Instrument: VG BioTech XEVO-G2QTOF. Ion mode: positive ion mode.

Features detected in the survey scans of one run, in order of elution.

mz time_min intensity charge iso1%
583.900 0.76 1.1e3 - -
228.968 0.76 9.9e2 - -
611.889 0.76 9.9e2 - -
265.015 0.76 9.6e2 - -
66.019 0.76 8.0e2 - -
243.002 0.76 7.8e2 - -
644.894 0.76 6.2e2 - -
527.897 0.76 6.0e2 - -
726.873 0.76 5.4e2 - -
868.836 0.76 5.0e2 - -
812.853 0.76 4.9e2 - -
984.819 0.76 4.6e2 - -
912.329 0.76 4.5e2 - -
454.912 0.76 4.5e2 - -
527.916 0.76 4.2e2 - -
583.893 0.76 1.1e3 2 36
356.934 0.76 8.3e2 - -
468.914 0.76 8.1e2 - -
869.836 0.76 5.5e2 1 84
100.024 0.76 5.0e2 - -
855.841 0.76 4.9e2 - -
725.868 0.76 4.7e2 - -
585.894 0.76 8.5e2 - -
286.953 0.76 7.8e2 - -
754.868 0.76 7.7e2 - -
288.956 0.76 7.7e2 - -
697.873 0.76 5.4e2 2 54
525.907 0.76 1.1e3 - -
106.005 0.76 6.5e2 - -
867.845 0.76 4.1e2 2 69
753.852 0.76 4.1e2 - -
82.014 0.76 1.0e3 - -
500.909 0.76 4.7e2 - -
528.892 0.76 4.4e2 - -
613.897 0.76 1.1e3 - -
451.906 0.76 8.3e2 - -
754.857 0.76 5.9e2 - -
756.866 0.76 5.7e2 - -
842.846 0.76 4.2e2 - -
810.857 0.76 4.1e2 2 67
386.927 0.77 1.2e3 - -
94.045 0.77 1.0e3 - -
868.849 0.77 7.5e2 - -
726.875 0.77 6.1e2 1 66
160.993 0.77 5.6e2 - -
240.953 0.77 5.6e2 - -
840.863 0.77 3.8e2 - -
614.877 0.77 3.7e2 - -
614.897 0.77 7.6e2 1 42
315.955 0.77 4.9e2 - -
454.905 0.77 4.3e2 - -
696.878 0.77 4.2e2 - -
413.864 0.77 4.1e2 - -
699.880 0.77 4.1e2 - -
243.999 0.77 8.2e2 - -
469.916 0.77 5.1e2 - -
926.835 0.77 4.7e2 - -
113.010 0.77 6.0e2 - -
316.951 0.77 6.0e2 - -
698.877 0.77 4.6e2 - -
538.901 0.77 3.9e2 - -
82.537 0.77 1.0e3 - -
271.947 0.77 7.3e2 - -
355.932 0.77 6.3e2 - -
753.864 0.77 5.1e2 - -
423.953 0.77 5.1e2 - -
538.885 0.77 4.6e2 - -
697.885 0.77 4.0e2 - -
613.888 0.78 9.9e2 - -
298.942 0.78 8.2e2 1 20
586.896 0.78 6.5e2 - -
356.929 0.78 5.2e2 - -
855.329 0.78 4.0e2 - -
94.544 0.78 4.1e2 - -
453.894 0.78 3.9e2 - -
582.892 0.78 1.1e3 - -
528.903 0.78 5.9e2 - -
582.902 0.78 7.3e2 - -
240.956 0.78 5.8e2 - -
840.851 0.78 4.9e2 - -
309.977 0.78 4.4e2 - -
585.886 0.79 5.2e2 - -
642.889 0.79 1.1e3 - -
234.179 0.79 7.5e2 - -
146.165 0.79 9.7e2 - -
519.807 0.80 7.5e2 - -
436.844 0.80 8.9e2 - -
520.826 0.80 7.1e2 - -
406.857 0.80 3.8e2 - -
602.777 0.80 1.0e3 - -
688.741 0.80 4.4e2 1 37
603.773 0.80 3.8e2 - -
324.865 0.80 9.3e2 - -
572.742 0.80 7.1e2 - -
405.825 0.80 6.2e2 - -
686.735 0.80 5.8e2 - -
824.632 0.80 4.4e2 - -
406.824 0.80 1.0e3 - -
740.672 0.80 6.6e2 - -
742.668 0.80 5.5e2 - -
656.714 0.81 1.2e3 1 22
406.830 0.81 1.1e3 - -
274.872 0.81 7.0e2 - -
908.600 0.81 4.4e2 1 51
1063.509 0.81 4.3e2 - -
994.563 0.81 4.1e2 1 24
826.629 0.81 4.0e2 - -
908.587 0.81 5.2e2 - -
742.681 0.81 4.8e2 - -
526.757 0.81 9.1e2 - -
459.778 0.81 5.4e2 - -
190.914 0.81 4.4e2 - -
712.648 0.82 7.3e2 - -
966.535 0.82 4.8e2 - -
1090.479 0.82 4.7e2 - -
1006.524 0.82 4.4e2 - -
1046.494 0.82 8.5e2 - -
442.796 0.82 6.1e2 - -
921.573 0.82 5.1e2 - -
293.850 0.82 5.0e2 - -
1214.431 0.82 3.8e2 1 85
880.578 0.82 1.2e3 1 22
878.571 0.82 1.0e3 1 44
712.661 0.82 8.9e2 - -
376.807 0.82 5.7e2 - -
1300.384 0.82 5.0e2 - -
1131.470 0.82 4.8e2 - -
1384.342 0.82 4.5e2 - -
1090.496 0.82 4.0e2 - -
1173.434 0.82 3.9e2 1 110
964.518 0.82 6.7e2 1 75
210.884 0.82 5.9e2 - -
878.554 0.82 5.8e2 - -
1130.482 0.82 5.5e2 - -
1006.499 0.82 4.4e2 - -
922.556 0.82 4.1e2 - -
1302.385 0.82 3.7e2 - -
274.874 0.83 1.1e3 - -
1132.465 0.83 9.5e2 1 31
462.762 0.83 9.2e2 - -
1216.423 0.83 7.0e2 - -
1005.516 0.83 4.4e2 - -
1130.437 0.83 3.8e2 - -
968.526 0.83 3.7e2 - -
796.615 0.83 1.0e3 - -
1048.503 0.83 9.1e2 1 46
380.775 0.83 8.7e2 - -
878.596 0.83 8.5e2 - -
1047.503 0.83 6.0e2 - -
1298.389 0.83 4.6e2 - -
882.563 0.83 4.5e2 - -
884.542 0.83 4.1e2 - -
545.743 0.83 4.0e2 - -
442.801 0.83 8.3e2 - -
1046.515 0.83 4.5e2 - -
632.649 0.83 9.4e2 - -
543.735 0.83 7.9e2 - -
966.523 0.83 5.5e2 - -
464.727 0.83 7.2e2 - -
716.608 0.83 6.3e2 - -
634.647 0.83 5.5e2 - -
1046.478 0.83 3.8e2 - -
214.046 0.84 4.5e2 - -
517.809 0.84 4.2e2 - -
249.041 0.84 3.7e2 - -
296.805 0.84 8.9e2 - -
634.655 0.84 6.0e2 - -
376.801 0.84 5.1e2 - -
601.764 0.84 6.7e2 - -
626.706 0.84 5.0e2 - -
349.885 0.84 1.2e3 - -
236.080 0.84 9.7e2 - -
265.925 0.84 9.6e2 - -
450.737 0.84 7.5e2 - -
382.763 0.84 7.0e2 - -
583.761 0.84 3.9e2 - -
548.689 0.84 3.9e2 - -
331.875 0.84 9.2e2 - -
390.912 0.84 6.7e2 - -
211.084 0.84 6.5e2 - -
351.879 0.84 4.6e2 - -
524.663 0.84 4.2e2 - -
183.960 0.84 7.4e2 - -
196.859 0.84 4.6e2 - -
165.967 0.84 3.8e2 - -
306.951 0.85 8.8e2 - -
214.046 0.85 5.8e2 - -
249.910 0.85 5.4e2 - -
321.846 0.85 1.2e3 - -
176.092 0.85 1.0e3 - -
323.842 0.85 7.5e2 - -
243.183 0.85 6.5e2 - -
336.689 0.85 4.7e2 - -
262.759 0.85 4.3e2 - -
175.119 0.85 5.7e2 - -
222.029 0.85 5.1e2 - -
198.124 0.85 4.5e2 - -
421.797 0.85 3.9e2 - -
383.827 0.85 3.9e2 - -
383.085 0.86 7.3e2 - -
106.049 0.86 5.6e2 - -
335.862 0.86 5.2e2 - -
386.721 0.86 4.1e2 - -
382.080 0.86 8.7e2 - -
309.059 0.86 8.5e2 1 20
167.020 0.86 6.0e2 - -
397.856 0.86 5.1e2 - -
348.771 0.86 4.5e2 - -
133.061 0.86 4.0e2 - -
142.087 0.86 3.7e2 - -
279.050 0.86 7.2e2 - -
335.857 0.86 4.5e2 - -
394.979 0.86 6.6e2 - -
382.087 0.87 6.8e2 - -
81.034 0.87 5.4e2 - -
116.034 0.87 5.5e2 - -
279.046 0.87 5.3e2 - -
149.069 0.87 3.7e2 - -
186.017 0.87 9.0e2 - -
181.071 0.87 6.3e2 - -
304.153 0.87 5.5e2 - -
109.028 0.88 9.9e2 - -
184.073 0.88 1.0e3 - -
120.065 0.88 6.7e2 - -
176.108 0.88 4.0e2 - -
258.110 0.88 8.6e2 1 15
115.087 0.88 4.4e2 - -
382.073 0.88 3.8e2 - -
145.050 0.88 3.9e2 - -
162.112 0.89 8.4e2 - -
173.130 0.89 7.5e2 - -
214.060 0.89 4.2e2 - -
134.081 0.89 6.2e2 - -
285.012 0.89 3.8e2 - -
247.055 0.89 5.1e2 - -
357.025 0.89 1.0e3 - -
249.038 0.90 1.1e3 1 12
146.118 0.90 4.9e2 - -
383.094 0.92 6.4e2 - -
307.044 0.92 5.7e2 - -
517.005 0.92 3.9e2 - -
147.070 0.93 9.3e2 - -
231.171 0.93 4.7e2 - -
166.086 0.93 4.5e2 - -
448.166 0.93 3.9e2 - -
147.063 0.93 3.8e2 - -
351.069 0.93 7.9e2 - -
98.984 0.93 5.9e2 - -
365.102 0.93 5.8e2 - -
173.021 0.93 4.9e2 - -
157.013 0.93 5.1e2 - -
458.182 0.93 4.1e2 - -
805.178 0.93 4.1e2 - -
186.075 0.93 7.0e2 - -
275.994 0.94 7.5e2 - -
271.085 0.94 5.0e2 - -
448.161 0.94 4.0e2 - -
285.116 0.94 4.0e2 - -
187.109 0.94 8.6e2 - -
186.078 0.94 6.5e2 - -
652.225 0.94 5.5e2 - -
141.017 0.94 5.1e2 - -
161.092 0.94 4.0e2 - -
705.179 0.94 3.7e2 - -
384.080 0.94 5.4e2 - -
365.112 0.94 4.3e2 - -
645.165 0.94 3.7e2 - -
476.165 0.94 7.9e2 - -
275.125 0.94 4.7e2 - -
147.065 0.94 1.1e3 - -
153.076 0.94 6.7e2 - -
558.089 0.94 6.3e2 - -
441.100 0.94 5.7e2 - -
264.073 0.94 5.4e2 - -
171.112 0.94 5.4e2 - -
705.200 0.94 4.9e2 - -
146.051 0.94 4.5e2 - -
687.258 0.94 4.1e2 - -
275.073 0.94 3.7e2 - -
686.242 0.95 9.8e2 - -
206.103 0.95 9.5e2 - -
279.048 0.95 5.3e2 - -
259.084 0.95 5.1e2 - -
487.168 0.95 4.5e2 - -
95.049 0.95 4.9e2 - -
117.055 0.95 4.9e2 - -
285.117 0.95 4.7e2 - -
99.044 0.95 1.1e3 - -
271.080 0.95 6.5e2 - -
225.017 0.95 4.5e2 - -
241.151 0.95 4.0e2 - -
230.158 0.95 3.9e2 - -
143.130 0.95 3.9e2 - -
181.053 0.95 9.9e2 - -
275.991 0.95 8.7e2 - -
188.128 0.95 6.9e2 - -
146.093 0.95 5.2e2 - -
541.141 0.95 4.7e2 - -
353.085 0.95 4.4e2 - -
685.244 0.95 4.2e2 - -
363.067 0.95 3.9e2 - -
182.082 0.95 9.1e2 - -
157.013 0.95 7.8e2 - -
143.034 0.95 6.0e2 - -
174.113 0.95 5.5e2 - -
272.116 0.95 4.4e2 - -
137.081 0.95 4.0e2 - -
200.164 0.95 8.8e2 - -
253.073 0.95 5.1e2 - -
275.119 0.95 4.6e2 - -
664.115 0.95 4.3e2 - -
158.118 0.96 1.2e3 - -
289.093 0.96 1.0e3 - -
199.063 0.96 7.2e2 - -
128.042 0.96 6.9e2 - -
251.140 0.96 6.6e2 - -
541.148 0.96 4.4e2 - -
739.157 0.96 4.4e2 - -
397.038 0.96 4.3e2 - -
183.072 0.96 4.1e2 - -
115.039 0.96 1.1e3 - -
525.167 0.96 9.3e2 2 39
544.130 0.96 6.6e2 - -
130.087 0.96 6.4e2 - -
365.106 0.96 5.7e2 - -
204.127 0.96 4.1e2 - -
414.046 0.96 4.1e2 - -
133.051 0.96 4.0e2 - -
295.100 0.96 4.0e2 - -
687.245 0.96 4.0e2 - -
576.101 0.96 7.8e2 - -
326.121 0.96 7.0e2 1 21
143.126 0.96 5.7e2 - -
101.059 0.96 5.5e2 - -
162.111 0.96 4.4e2 - -
723.204 0.96 4.2e2 - -
351.074 0.96 6.6e2 - -
146.118 0.96 6.5e2 - -
98.985 0.96 6.1e2 - -
162.113 0.96 4.6e2 - -
275.128 0.96 3.8e2 - -
352.144 0.96 9.0e2 - -
307.103 0.96 8.2e2 - -
154.088 0.96 5.3e2 - -
236.150 0.96 5.0e2 - -
176.093 0.96 4.8e2 - -
645.168 0.96 4.1e2 - -
664.128 0.96 3.9e2 - -
286.088 0.97 4.5e2 - -
256.082 0.97 8.4e2 - -
837.135 0.97 4.0e2 - -
275.993 0.97 1.1e3 1 20
294.002 0.97 4.2e2 - -
738.157 0.97 8.3e2 1 23
490.174 0.97 6.9e2 - -
233.061 0.97 6.0e2 - -
220.117 0.97 4.1e2 - -
278.124 0.97 3.9e2 - -
147.077 0.98 5.5e2 - -
247.058 0.98 4.4e2 - -
189.040 0.98 9.4e2 - -
354.109 0.98 7.1e2 - -
310.090 0.98 6.4e2 - -
364.236 0.98 6.0e2 1 36
137.060 0.98 6.0e2 - -
343.126 0.98 5.4e2 - -
275.124 0.98 4.3e2 - -
72.082 0.98 3.8e2 - -
162.023 0.98 4.2e2 - -
146.094 0.98 4.0e2 - -
460.203 0.98 6.7e2 - -
544.142 0.98 5.1e2 - -
351.064 0.98 5.1e2 - -
154.083 0.98 4.5e2 - -
364.231 0.99 8.7e2 - -
202.144 0.99 7.5e2 - -
182.081 0.99 5.3e2 - -
172.097 0.99 4.1e2 - -
365.111 0.99 4.0e2 - -
805.175 0.99 5.6e2 1 46
139.040 0.99 5.2e2 - -
306.005 0.99 4.9e2 - -
261.037 1.00 5.8e2 - -
309.088 1.00 6.6e2 - -
277.033 1.00 8.4e2 - -
344.092 1.00 8.3e2 - -
202.147 1.01 5.3e2 - -
460.210 1.01 4.7e2 - -
206.107 1.01 4.2e2 - -
321.961 1.01 4.4e2 - -
405.010 1.01 4.3e2 - -
242.141 1.01 4.1e2 - -
463.059 1.01 8.7e2 - -
275.992 1.01 6.6e2 - -
143.034 1.01 4.5e2 - -
143.031 1.01 3.8e2 - -
261.038 1.02 4.3e2 - -
344.094 1.02 5.6e2 - -
335.068 1.02 5.0e2 - -
229.151 1.02 4.0e2 - -
